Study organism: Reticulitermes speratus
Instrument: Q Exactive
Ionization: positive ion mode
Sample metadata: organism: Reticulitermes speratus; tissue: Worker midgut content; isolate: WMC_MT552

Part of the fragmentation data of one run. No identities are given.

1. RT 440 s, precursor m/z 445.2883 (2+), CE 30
73.0291 / 10%
80.0551 / 11%
87.0448 / 14%
87.0811 / 5%
89.0604 / 100%
90.0638 / 5%
91.5897 / 7%
91.5954 / 7%
101.0913 / 3%
102.0682 / 13%
107.0714 / 5%
124.0809 / 4%
131.0706 / 5%
133.0863 / 70%
134.0894 / 8%
146.0932 / 4%
146.5951 / 5%
149.1169 / 8%
155.0999 / 6%
177.1124 / 25%
199.1265 / 4%
221.1382 / 6%
224.5692 / 3%
278.4791 / 4%
351.6655 / 4%
359.0268 / 4%
704.7661 / 4%
812.6576 / 4%

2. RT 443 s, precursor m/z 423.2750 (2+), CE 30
71.7940 / 9%
73.0289 / 9%
73.0659 / 10%
85.0404 / 9%
89.0605 / 100%
90.9773 / 17%
91.5904 / 23%
91.5959 / 22%
95.0405 / 9%
112.6010 / 9%
133.0862 / 70%
150.2226 / 9%
152.5919 / 9%
175.5801 / 10%
177.1124 / 24%
199.1253 / 12%
221.1387 / 12%
287.4888 / 9%
458.0220 / 11%

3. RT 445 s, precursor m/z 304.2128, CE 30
69.0707 / 30%
111.1174 / 100%
112.1206 / 8%
199.1695 / 7%

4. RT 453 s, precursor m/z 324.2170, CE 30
94.0687 / 31%
97.0290 / 67%
220.8473 / 36%
222.9622 / 100%

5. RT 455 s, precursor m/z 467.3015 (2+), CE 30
73.0291 / 13%
80.0554 / 10%
87.0451 / 14%
89.0606 / 100%
90.0639 / 4%
91.5900 / 8%
91.5960 / 6%
102.0681 / 16%
107.0706 / 6%
115.0756 / 4%
117.0916 / 3%
124.0813 / 7%
131.0703 / 4%
133.0863 / 78%
134.0898 / 5%
146.0945 / 8%
149.1178 / 6%
155.0993 / 5%
175.0970 / 5%
177.1125 / 26%
221.1392 / 8%
265.1645 / 3%
584.8007 / 4%
822.4697 / 3%

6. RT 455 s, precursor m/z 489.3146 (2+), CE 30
73.0291 / 9%
73.0656 / 3%
80.0554 / 10%
87.0448 / 15%
89.0605 / 100%
90.0636 / 5%
91.5951 / 10%
102.0679 / 13%
102.5723 / 3%
107.0707 / 4%
124.0810 / 6%
131.0711 / 6%
133.0863 / 74%
134.0900 / 6%
146.0939 / 4%
149.1184 / 3%
155.0990 / 4%
167.1246 / 3%
175.0966 / 3%
177.1126 / 25%
199.1265 / 3%
221.1383 / 6%
268.9564 / 3%
280.3785 / 4%
283.1771 / 4%
338.7126 / 3%
822.5386 / 3%

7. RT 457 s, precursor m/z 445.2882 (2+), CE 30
73.0292 / 12%
74.7304 / 3%
80.0553 / 8%
87.0447 / 12%
89.0605 / 100%
91.5950 / 7%
102.0680 / 11%
104.3859 / 3%
107.0708 / 8%
116.1965 / 4%
124.0807 / 8%
126.1772 / 3%
131.0717 / 5%
133.0863 / 70%
141.3804 / 4%
146.0936 / 6%
149.1178 / 7%
155.0996 / 9%
159.9990 / 3%
170.5911 / 4%
177.1124 / 30%
184.7450 / 4%
188.0379 / 4%
192.3940 / 4%
201.1110 / 4%
221.1393 / 7%
283.1748 / 4%
381.8036 / 5%

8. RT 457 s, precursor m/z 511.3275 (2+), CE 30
73.0292 / 11%
74.3587 / 6%
80.0554 / 8%
87.0449 / 16%
89.0604 / 100%
91.5927 / 32%
100.7340 / 7%
102.0681 / 13%
110.8182 / 8%
124.0815 / 11%
131.0710 / 9%
133.0864 / 76%
149.1177 / 8%
152.1476 / 7%
177.1128 / 19%
180.0802 / 7%
181.2334 / 8%
192.9308 / 7%
248.0619 / 6%
297.2458 / 10%
384.1618 / 8%
474.8920 / 8%
499.8785 / 9%
500.7695 / 8%

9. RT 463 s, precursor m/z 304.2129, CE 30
69.0707 / 29%
111.1174 / 100%
112.1207 / 8%
199.1695 / 7%

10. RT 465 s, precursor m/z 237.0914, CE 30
70.9585 / 6%
78.9978 / 7%
88.9690 / 4%
90.9774 / 9%
97.0082 / 30%
106.9926 / 57%
111.0240 / 12%
111.9848 / 15%
113.9642 / 4%
125.0031 / 100%
130.9796 / 11%
134.9872 / 36%
139.0546 / 6%
146.9742 / 5%
148.9900 / 8%
149.0240 / 6%
149.0393 / 7%
152.9977 / 78%
156.0111 / 6%
167.0499 / 23%
172.0421 / 4%
174.0215 / 8%
177.0343 / 17%
179.1430 / 11%
195.0448 / 17%
209.0961 / 5%
216.0684 / 4%
237.0912 / 4%

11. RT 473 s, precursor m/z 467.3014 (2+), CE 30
73.0292 / 10%
73.0656 / 4%
80.0551 / 14%
87.0450 / 14%
89.0606 / 100%
90.0637 / 4%
91.5901 / 6%
91.5958 / 5%
102.0684 / 10%
107.0709 / 4%
124.0810 / 7%
131.0708 / 3%
133.0863 / 87%
134.0889 / 5%
146.0939 / 4%
149.1174 / 8%
155.0994 / 9%
164.1050 / 3%
177.1124 / 29%
199.1254 / 5%
221.1380 / 8%

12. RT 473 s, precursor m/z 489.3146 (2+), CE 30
73.0290 / 9%
73.0656 / 4%
80.0553 / 10%
87.0448 / 13%
89.0605 / 100%
90.0635 / 6%
91.5942 / 9%
97.9306 / 3%
102.0684 / 4%
107.0713 / 8%
124.0812 / 5%
131.0708 / 5%
133.0863 / 73%
146.0940 / 4%
149.1179 / 5%
155.0993 / 8%
177.1125 / 31%
199.1256 / 8%
221.1387 / 8%
261.2063 / 3%
291.4492 / 3%
331.6317 / 3%
347.8221 / 4%
586.6609 / 4%

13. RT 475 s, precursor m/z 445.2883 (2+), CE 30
73.0290 / 8%
80.0552 / 16%
85.5477 / 3%
87.0444 / 12%
87.0813 / 4%
89.0605 / 100%
90.0640 / 3%
91.5894 / 7%
91.5949 / 12%
98.8932 / 3%
102.0682 / 11%
124.0809 / 8%
131.0708 / 4%
133.0863 / 92%
140.1650 / 3%
149.1171 / 9%
155.0992 / 9%
175.2472 / 3%
177.1124 / 28%
199.1244 / 5%
221.1387 / 4%
237.3104 / 4%
261.3553 / 3%
277.2188 / 3%
349.4702 / 4%
358.8591 / 5%

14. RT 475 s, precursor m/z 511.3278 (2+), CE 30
73.0291 / 10%
87.0447 / 14%
89.0606 / 100%
90.0638 / 7%
91.5896 / 6%
91.5947 / 10%
102.0678 / 11%
106.9409 / 6%
107.0719 / 6%
108.6067 / 6%
121.3279 / 8%
124.0814 / 11%
133.0863 / 77%
134.5534 / 6%
137.4666 / 7%
149.1178 / 8%
177.1125 / 26%
199.1267 / 6%
203.6502 / 6%
218.4918 / 6%
219.8682 / 7%
221.1390 / 10%
224.5032 / 7%
885.6617 / 7%
931.1125 / 8%

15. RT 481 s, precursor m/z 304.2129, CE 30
69.0707 / 30%
111.1174 / 100%
112.1207 / 7%
199.1695 / 7%

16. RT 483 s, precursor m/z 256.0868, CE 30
127.1256 / 12%
127.9792 / 13%
128.7563 / 13%
128.9508 / 100%
128.9583 / 15%
128.9871 / 19%
130.9789 / 38%
131.9742 / 33%
135.6514 / 14%
145.9657 / 24%
146.9613 / 18%
156.0107 / 30%
163.9761 / 52%
170.8565 / 15%
174.0209 / 56%
186.9923 / 24%
191.0366 / 22%
196.1551 / 18%
206.0248 / 24%
216.0673 / 24%

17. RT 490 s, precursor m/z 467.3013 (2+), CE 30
73.0291 / 11%
73.0653 / 3%
80.0553 / 10%
87.0446 / 10%
89.0605 / 100%
90.0637 / 3%
91.5904 / 5%
91.5964 / 4%
102.0683 / 14%
107.0711 / 7%
124.0811 / 8%
128.6401 / 3%
131.0709 / 3%
133.0862 / 79%
149.1174 / 8%
155.0988 / 4%
175.0966 / 5%
177.1125 / 27%
184.0735 / 14%
221.1392 / 9%
265.1644 / 3%
283.1758 / 5%

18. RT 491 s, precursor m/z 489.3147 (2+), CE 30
71.3396 / 3%
71.4128 / 4%
73.0291 / 9%
73.0656 / 4%
80.0552 / 14%
87.0448 / 14%
89.0605 / 100%
90.0637 / 4%
91.5940 / 8%
102.0680 / 10%
107.0711 / 5%
113.0597 / 5%
114.8550 / 3%
120.9300 / 3%
124.0810 / 4%
131.0706 / 6%
133.0863 / 89%
134.0893 / 7%
138.9750 / 3%
149.1177 / 6%
155.0998 / 6%
164.1049 / 4%
175.0976 / 5%
177.1126 / 33%
196.8906 / 4%
199.1257 / 4%
221.1396 / 8%
486.3807 / 4%

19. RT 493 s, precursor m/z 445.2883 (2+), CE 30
73.0291 / 12%
73.0654 / 4%
80.0551 / 9%
87.0447 / 10%
89.0605 / 100%
90.0634 / 4%
91.5896 / 8%
91.5956 / 8%
102.0681 / 18%
107.0708 / 4%
124.0813 / 7%
131.0706 / 5%
133.0863 / 66%
134.0898 / 6%
146.0945 / 4%
149.1171 / 7%
155.0992 / 6%
173.5388 / 4%
177.1122 / 20%
220.8320 / 4%
221.1393 / 5%
319.9661 / 4%
381.8058 / 4%
442.4475 / 4%
534.0488 / 4%
575.3824 / 4%
784.7249 / 4%
785.5218 / 4%

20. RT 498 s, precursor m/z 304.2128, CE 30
69.0707 / 29%
111.1174 / 100%
112.1207 / 8%
199.1696 / 7%

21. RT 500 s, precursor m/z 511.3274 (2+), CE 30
72.7419 / 7%
73.0289 / 9%
80.0557 / 8%
81.2810 / 7%
87.0444 / 15%
89.0606 / 100%
91.5916 / 12%
102.0683 / 9%
102.2108 / 7%
103.4037 / 7%
131.0711 / 8%
133.0863 / 94%
149.1168 / 11%
177.1126 / 31%
213.3805 / 8%
222.5072 / 8%
283.8839 / 9%
853.9993 / 11%

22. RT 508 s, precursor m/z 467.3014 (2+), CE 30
73.0290 / 9%
80.0553 / 8%
87.0449 / 13%
89.0605 / 100%
90.0635 / 3%
91.5927 / 5%
102.0681 / 13%
107.0710 / 5%
124.0810 / 8%
131.0707 / 7%
133.0863 / 80%
134.0895 / 5%
146.0943 / 4%
149.1177 / 6%
155.0996 / 6%
177.1124 / 31%
184.0732 / 4%
199.1256 / 8%
221.1388 / 5%

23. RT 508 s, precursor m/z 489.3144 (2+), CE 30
73.0292 / 10%
80.0551 / 10%
87.0448 / 12%
89.0605 / 100%
90.0643 / 4%
91.5927 / 19%
96.7823 / 4%
102.0686 / 8%
117.0912 / 4%
124.0812 / 13%
131.0701 / 4%
133.0863 / 86%
134.0900 / 5%
146.0943 / 6%
148.7058 / 4%
149.1174 / 6%
155.0989 / 4%
164.1052 / 4%
177.1129 / 27%
178.1149 / 4%
186.0541 / 4%
199.1263 / 5%
221.1389 / 4%
391.8551 / 4%
434.2913 / 4%
490.9599 / 4%
729.3104 / 4%
942.3592 / 4%

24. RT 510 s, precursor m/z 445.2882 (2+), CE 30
73.0292 / 12%
80.0551 / 9%
80.4328 / 4%
87.0447 / 10%
89.0605 / 100%
90.0642 / 4%
90.9779 / 4%
91.5951 / 7%
102.0680 / 15%
113.8175 / 4%
120.5291 / 4%
124.0812 / 17%
131.0713 / 6%
133.0862 / 85%
134.0894 / 5%
149.1174 / 10%
155.0992 / 9%
177.1124 / 25%
178.1159 / 5%
221.1403 / 4%
392.4923 / 5%
450.2004 / 5%
514.2607 / 4%
680.0558 / 5%
692.8793 / 4%
810.1256 / 5%

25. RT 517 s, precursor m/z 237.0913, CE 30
70.9584 / 6%
72.9378 / 3%
78.9976 / 10%
88.9691 / 5%
90.9771 / 5%
97.0082 / 32%
106.9925 / 49%
111.0240 / 11%
111.9851 / 11%
113.9643 / 6%
125.0030 / 100%
130.9791 / 8%
134.9872 / 36%
139.0547 / 4%
146.9739 / 4%
148.9904 / 4%
149.0228 / 8%
149.0393 / 5%
152.9978 / 82%
153.0707 / 3%
156.0110 / 4%
167.0496 / 20%
174.0216 / 7%
177.0339 / 14%
179.1433 / 8%
195.0448 / 15%
209.0971 / 3%
237.0921 / 5%

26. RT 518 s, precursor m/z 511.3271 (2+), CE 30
72.8645 / 5%
73.0292 / 8%
80.0551 / 9%
87.0446 / 14%
89.0605 / 100%
90.0638 / 7%
91.5898 / 16%
91.5956 / 15%
102.0681 / 12%
111.0737 / 6%
117.0910 / 8%
133.0862 / 75%
136.9285 / 7%
155.0990 / 8%
177.1122 / 32%
190.6549 / 7%
621.4858 / 7%

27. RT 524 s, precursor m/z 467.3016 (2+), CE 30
73.0291 / 10%
80.0551 / 11%
87.0449 / 13%
89.0605 / 100%
90.0636 / 5%
91.5917 / 5%
102.0681 / 15%
107.0708 / 5%
124.0810 / 7%
131.0705 / 3%
133.0862 / 85%
149.1177 / 8%
155.0998 / 8%
155.6013 / 3%
175.0971 / 3%
177.1122 / 34%
199.1256 / 6%
221.1383 / 7%
283.1751 / 3%
525.4003 / 3%
639.6246 / 3%
656.7568 / 3%

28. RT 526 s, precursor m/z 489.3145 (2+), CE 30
73.0290 / 8%
80.0552 / 13%
85.4872 / 3%
87.0447 / 13%
89.0605 / 100%
90.0635 / 5%
91.5909 / 7%
102.0684 / 14%
107.0706 / 5%
124.0809 / 9%
131.0705 / 5%
133.0863 / 76%
134.0898 / 6%
146.0947 / 3%
155.0995 / 8%
177.1125 / 31%
199.1256 / 6%
210.6476 / 4%
221.1392 / 7%
246.5605 / 3%
252.0302 / 3%
286.7975 / 3%
371.4420 / 4%
388.9873 / 3%
420.7804 / 4%
475.0200 / 3%
858.1249 / 3%

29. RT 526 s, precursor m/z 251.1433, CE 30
57.0707 / 3%
59.0501 / 26%
65.9978 / 3%
78.9979 / 7%
80.9486 / 4%
97.0083 / 38%
101.0602 / 12%
101.0971 / 5%
106.9927 / 42%
125.0030 / 100%
135.9456 / 6%
139.0186 / 4%
139.0553 / 7%
149.0239 / 6%
149.0395 / 5%
167.0491 / 26%
193.0854 / 4%
209.0986 / 7%
210.1043 / 3%
222.9620 / 12%

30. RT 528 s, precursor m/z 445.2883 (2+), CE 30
65.4744 / 3%
73.0294 / 7%
73.0655 / 4%
80.0553 / 11%
87.0447 / 6%
89.0604 / 100%
91.5949 / 14%
102.0679 / 14%
124.0810 / 12%
133.0863 / 83%
134.0894 / 6%
146.0936 / 5%
149.1176 / 8%
155.0991 / 5%
159.0882 / 4%
177.1128 / 30%
235.7012 / 4%
283.1732 / 6%
289.0247 / 4%
336.8049 / 4%
482.1402 / 5%
726.8839 / 5%

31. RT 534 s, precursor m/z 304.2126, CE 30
69.0706 / 30%
111.1174 / 100%
112.1206 / 8%
199.1695 / 7%

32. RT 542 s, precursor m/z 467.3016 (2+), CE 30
73.0291 / 10%
73.0655 / 4%
80.0551 / 9%
87.0447 / 15%
89.0605 / 100%
90.0638 / 8%
91.5930 / 10%
102.0679 / 12%
107.0713 / 7%
124.0812 / 9%
131.0705 / 4%
133.0863 / 74%
134.0896 / 3%
146.0938 / 5%
149.1175 / 8%
155.0990 / 3%
177.1125 / 33%
199.1257 / 3%
221.1390 / 7%
265.1649 / 3%
282.4653 / 3%
283.1751 / 5%
616.9386 / 3%

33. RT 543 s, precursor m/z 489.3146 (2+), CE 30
73.0292 / 10%
80.0553 / 10%
87.0451 / 15%
89.0605 / 100%
90.0641 / 6%
91.5897 / 3%
91.5944 / 6%
94.9084 / 3%
102.0682 / 14%
107.0710 / 4%
124.0808 / 7%
133.0863 / 79%
134.0893 / 5%
146.0938 / 3%
149.1174 / 5%
155.0991 / 6%
177.1125 / 23%
221.1391 / 7%
221.6965 / 3%
240.9673 / 3%
280.9369 / 4%
431.6676 / 3%
492.1921 / 4%
502.9645 / 4%

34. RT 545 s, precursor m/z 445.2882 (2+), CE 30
69.0708 / 5%
69.4131 / 3%
73.0288 / 9%
73.0656 / 4%
80.0550 / 11%
87.0448 / 9%
87.0813 / 6%
89.0605 / 100%
90.0636 / 4%
91.0584 / 4%
91.5954 / 8%
102.0681 / 10%
107.0716 / 4%
108.0976 / 4%
113.0589 / 3%
124.0808 / 14%
133.0863 / 82%
134.0893 / 7%
146.0938 / 5%
155.0992 / 4%
177.1130 / 27%
199.1253 / 5%
221.1384 / 7%
237.7176 / 4%
244.1588 / 4%
283.1767 / 6%
359.0265 / 5%
488.8429 / 4%

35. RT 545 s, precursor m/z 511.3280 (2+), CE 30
73.0291 / 15%
78.8108 / 5%
87.0448 / 13%
89.0605 / 100%
90.9778 / 6%
91.5895 / 12%
91.5949 / 15%
102.0681 / 19%
133.0861 / 90%
149.1178 / 12%
152.8730 / 6%
177.1126 / 29%
221.1392 / 8%
501.8696 / 7%
974.1725 / 10%

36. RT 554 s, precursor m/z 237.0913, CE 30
70.9585 / 5%
72.9379 / 4%
78.9978 / 9%
88.9692 / 5%
90.9483 / 5%
90.9772 / 6%
97.0082 / 37%
106.9926 / 56%
111.0238 / 11%
111.9851 / 14%
113.9643 / 10%
125.0030 / 100%
130.9794 / 10%
134.9871 / 36%
139.0541 / 7%
146.9742 / 8%
148.9902 / 5%
149.0238 / 8%
149.0395 / 7%
152.9978 / 74%
156.0109 / 9%
167.0499 / 26%
172.0421 / 5%
174.0216 / 9%
177.0342 / 18%
179.1433 / 10%
195.0449 / 14%
209.0962 / 5%

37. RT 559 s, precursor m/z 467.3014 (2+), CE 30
73.0291 / 9%
80.0553 / 11%
87.0450 / 12%
89.0606 / 100%
90.0641 / 5%
91.5914 / 5%
102.0679 / 11%
107.0711 / 5%
124.0808 / 6%
133.0863 / 76%
134.0896 / 6%
146.0937 / 3%
149.1180 / 7%
155.0996 / 7%
177.1122 / 26%
199.1259 / 4%
221.1390 / 5%

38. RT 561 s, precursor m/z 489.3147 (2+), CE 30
73.0289 / 10%
73.0656 / 4%
80.0554 / 12%
82.1963 / 3%
87.0448 / 16%
89.0605 / 100%
91.5929 / 9%
102.0683 / 11%
124.0814 / 12%
133.0862 / 90%
134.0895 / 4%
149.1180 / 9%
153.9525 / 4%
155.0993 / 4%
177.1128 / 25%
209.4216 / 4%
221.1384 / 7%
322.2372 / 4%
401.8200 / 4%
483.0128 / 4%
539.4162 / 4%
885.5193 / 4%

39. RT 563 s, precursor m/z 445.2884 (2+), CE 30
73.0291 / 13%
80.0554 / 19%
87.0448 / 8%
89.0606 / 100%
91.5908 / 13%
91.5966 / 8%
102.0683 / 16%
114.2521 / 4%
124.0812 / 11%
124.1719 / 5%
131.0713 / 5%
133.0864 / 85%
134.0901 / 7%
149.1179 / 8%
155.0999 / 9%
159.1026 / 4%
177.1125 / 37%
199.1268 / 5%
221.1391 / 10%
252.4767 / 6%
292.4145 / 5%
304.9032 / 5%
359.0304 / 4%
582.4251 / 5%
590.8344 / 5%
640.1134 / 4%
657.2999 / 5%
784.3913 / 4%

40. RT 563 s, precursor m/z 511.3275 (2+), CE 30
73.0292 / 8%
80.0548 / 7%
87.0450 / 15%
89.0605 / 100%
91.5905 / 14%
91.5964 / 14%
100.6606 / 5%
102.0681 / 7%
133.0863 / 75%
141.0125 / 6%
145.7729 / 6%
177.1129 / 27%
307.5465 / 8%
368.0539 / 7%
506.7457 / 7%
526.4723 / 7%
593.9216 / 7%

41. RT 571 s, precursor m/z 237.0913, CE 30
70.9586 / 6%
78.9979 / 9%
88.9690 / 8%
90.9774 / 7%
97.0082 / 35%
106.9927 / 56%
111.0238 / 12%
111.9850 / 15%
113.9644 / 7%
125.0030 / 100%
130.9792 / 13%
132.9953 / 4%
134.9871 / 33%
139.0547 / 6%
146.9744 / 8%
148.9897 / 7%
149.0237 / 7%
149.0394 / 7%
152.9977 / 77%
156.0105 / 9%
167.0499 / 24%
172.0427 / 7%
174.0212 / 12%
177.0341 / 16%
179.1436 / 9%
195.0446 / 15%
209.0968 / 4%
216.0685 / 4%

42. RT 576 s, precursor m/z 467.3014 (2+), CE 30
73.0290 / 9%
73.0654 / 3%
80.0553 / 13%
87.0446 / 10%
89.0605 / 100%
90.0640 / 7%
91.5903 / 3%
102.0681 / 15%
124.0809 / 12%
131.0708 / 4%
133.0862 / 71%
134.0896 / 5%
146.0939 / 4%
149.1175 / 9%
155.0994 / 5%
164.1045 / 3%
175.0967 / 4%
177.1124 / 31%
199.1248 / 6%
221.1383 / 7%

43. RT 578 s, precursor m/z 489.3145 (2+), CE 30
73.0292 / 10%
73.0654 / 4%
80.0553 / 11%
87.0448 / 18%
89.0605 / 100%
90.0634 / 4%
91.5902 / 7%
91.5952 / 6%
102.0681 / 12%
107.0712 / 4%
124.0811 / 6%
133.0863 / 79%
134.0910 / 4%
146.0936 / 4%
155.0995 / 6%
177.1126 / 24%
228.1716 / 4%
339.5199 / 4%
482.7112 / 3%

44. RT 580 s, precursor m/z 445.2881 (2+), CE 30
73.0291 / 10%
80.0553 / 14%
87.0446 / 12%
89.0605 / 100%
90.0637 / 3%
91.5912 / 6%
102.0681 / 15%
107.4460 / 3%
124.0817 / 7%
131.0704 / 5%
133.0863 / 79%
149.1176 / 7%
155.0992 / 7%
164.1060 / 4%
175.0981 / 3%
177.1130 / 22%
192.1509 / 3%
199.1270 / 3%
213.2564 / 3%
221.1379 / 8%
235.0145 / 3%
345.7492 / 4%
580.0989 / 4%
664.6177 / 4%

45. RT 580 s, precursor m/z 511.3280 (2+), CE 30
73.0291 / 8%
80.0551 / 12%
87.0447 / 12%
89.0605 / 100%
91.5894 / 12%
91.5948 / 24%
99.7888 / 7%
102.0682 / 12%
108.1687 / 7%
114.9516 / 8%
124.0809 / 8%
127.8289 / 6%
133.0863 / 66%
142.6613 / 7%
142.6722 / 7%
155.0995 / 12%
170.5168 / 7%
177.1125 / 25%
201.7670 / 6%
377.2435 / 7%
386.1309 / 7%
423.8068 / 7%

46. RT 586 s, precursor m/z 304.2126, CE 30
69.0707 / 30%
111.1174 / 100%
112.1207 / 8%
199.1695 / 7%

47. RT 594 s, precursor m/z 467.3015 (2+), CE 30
73.0291 / 12%
73.0656 / 6%
80.0551 / 11%
87.0448 / 14%
89.0605 / 100%
90.0639 / 4%
91.5942 / 9%
102.0681 / 11%
107.0706 / 6%
124.0813 / 9%
133.0863 / 76%
134.0896 / 5%
146.0936 / 4%
149.1183 / 6%
155.0988 / 5%
164.0496 / 3%
177.1122 / 27%
199.1264 / 4%
221.1382 / 4%
248.8963 / 3%

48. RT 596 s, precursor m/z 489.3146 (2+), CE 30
73.0291 / 12%
80.0551 / 5%
86.8551 / 3%
87.0448 / 17%
89.0605 / 100%
90.0641 / 4%
91.5915 / 14%
92.4303 / 3%
102.0683 / 18%
107.0711 / 3%
115.0762 / 3%
120.0647 / 3%
124.0810 / 7%
133.0862 / 88%
149.1174 / 6%
155.0995 / 4%
177.1125 / 23%
194.6138 / 4%
221.1394 / 5%
363.4112 / 4%
469.6168 / 3%
575.8938 / 4%
674.3731 / 4%
679.2833 / 4%
857.9768 / 4%
896.1339 / 5%

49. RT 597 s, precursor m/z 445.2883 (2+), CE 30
69.0707 / 5%
73.0291 / 12%
80.0553 / 10%
87.0447 / 12%
87.0810 / 4%
89.0606 / 100%
91.5947 / 9%
102.0686 / 9%
104.5067 / 4%
107.0707 / 5%
124.0810 / 7%
131.0703 / 4%
133.0863 / 78%
134.0897 / 4%
146.0938 / 4%
149.1178 / 9%
155.0994 / 6%
164.1042 / 4%
175.0977 / 3%
177.1127 / 27%
193.8805 / 4%
199.1254 / 4%
221.1389 / 7%
227.8182 / 4%
359.0322 / 4%
492.0279 / 4%
560.6370 / 4%
570.3288 / 5%

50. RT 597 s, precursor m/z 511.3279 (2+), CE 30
73.0291 / 7%
74.7218 / 6%
76.9931 / 6%
80.0550 / 10%
87.0447 / 17%
89.0606 / 100%
91.5949 / 16%
102.0680 / 13%
117.1170 / 7%
124.0815 / 7%
130.6160 / 6%
133.0863 / 77%
134.5882 / 7%
146.6409 / 6%
149.1170 / 9%
155.0993 / 9%
155.4239 / 6%
159.0226 / 7%
169.2238 / 6%
173.7801 / 6%
177.1124 / 35%
185.2240 / 6%
220.0620 / 7%
338.8022 / 7%
445.3607 / 8%
448.8220 / 7%
515.0298 / 8%

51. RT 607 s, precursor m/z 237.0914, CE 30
78.9979 / 8%
88.9691 / 6%
90.9484 / 5%
90.9772 / 7%
97.0083 / 33%
106.9926 / 49%
111.0239 / 11%
111.9849 / 13%
113.9645 / 5%
125.0030 / 100%
130.9792 / 9%
134.9872 / 31%
139.0551 / 5%
146.9744 / 4%
148.9899 / 7%
149.0239 / 7%
149.0392 / 7%
152.9978 / 85%
156.0110 / 8%
167.0500 / 23%
172.0426 / 5%
174.0214 / 8%
177.0342 / 15%
179.1433 / 6%
195.0447 / 17%
209.0964 / 5%
219.1750 / 4%
237.0918 / 5%
